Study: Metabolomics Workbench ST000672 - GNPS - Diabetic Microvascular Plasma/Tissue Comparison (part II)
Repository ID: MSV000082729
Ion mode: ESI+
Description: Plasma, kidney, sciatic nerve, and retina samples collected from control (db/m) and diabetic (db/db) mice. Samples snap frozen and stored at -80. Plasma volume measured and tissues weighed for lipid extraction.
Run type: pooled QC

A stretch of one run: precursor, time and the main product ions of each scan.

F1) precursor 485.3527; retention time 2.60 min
mz,intensity
485.359,100
469.125,2
467.385,2
425.225,2
365.283,3
365.254,6
327.228,3
324.189,2
321.206,4
305.232,16

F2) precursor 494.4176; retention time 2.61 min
mz,intensity
494.413,64
477.392,100
477.305,6
459.380,37
441.370,41
431.389,16
417.375,8
375.330,5
321.204,5
217.199,5

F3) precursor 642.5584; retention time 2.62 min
mz,intensity
642.559,100
624.463,3
579.493,11
561.501,3
362.235,4
317.268,10
299.256,5
281.246,19
263.239,7
245.222,3

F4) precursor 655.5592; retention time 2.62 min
mz,intensity
655.560,100
638.306,58
582.245,19
581.239,3
526.183,3
59.063,12

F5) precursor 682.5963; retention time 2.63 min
mz,intensity
665.469,29
637.299,58
623.385,19
622.339,100
619.432,59
611.506,16
597.439,21
581.233,43
184.075,14
88.113,45

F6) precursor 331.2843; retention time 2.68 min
mz,intensity
331.282,68
314.150,89
313.273,100
252.997,33
239.237,34
206.085,39
150.027,55
149.024,68
98.985,68
91.057,62

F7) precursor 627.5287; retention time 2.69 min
mz,intensity
610.498,87
609.507,77
609.482,29
595.447,29
574.469,61
567.384,75
510.385,35
293.214,30
283.262,33
59.063,100

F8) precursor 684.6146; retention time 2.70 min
mz,intensity
684.611,100
667.525,14
625.332,13
621.428,19
354.268,31
353.265,27
263.230,11
184.069,16
88.114,65
88.079,11

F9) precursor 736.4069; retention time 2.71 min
mz,intensity
736.407,100
676.341,2
674.405,3
673.409,10
658.387,3
640.297,3
616.301,3
184.068,2
140.069,10
100.112,7

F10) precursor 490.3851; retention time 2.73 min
mz,intensity
490.385,100
391.310,5
310.213,3
296.201,5
295.194,7
149.024,4
100.114,47
83.085,5

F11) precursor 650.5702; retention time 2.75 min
mz,intensity
650.566,100
633.499,8
632.429,8
590.418,14
563.391,15
370.191,82
352.185,23
334.169,10
184.073,48
100.112,15

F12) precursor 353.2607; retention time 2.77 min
mz,intensity
353.266,100
294.165,2
293.061,2
270.143,1
226.114,1
172.886,1
168.072,2
149.019,1
127.081,1
59.065,2
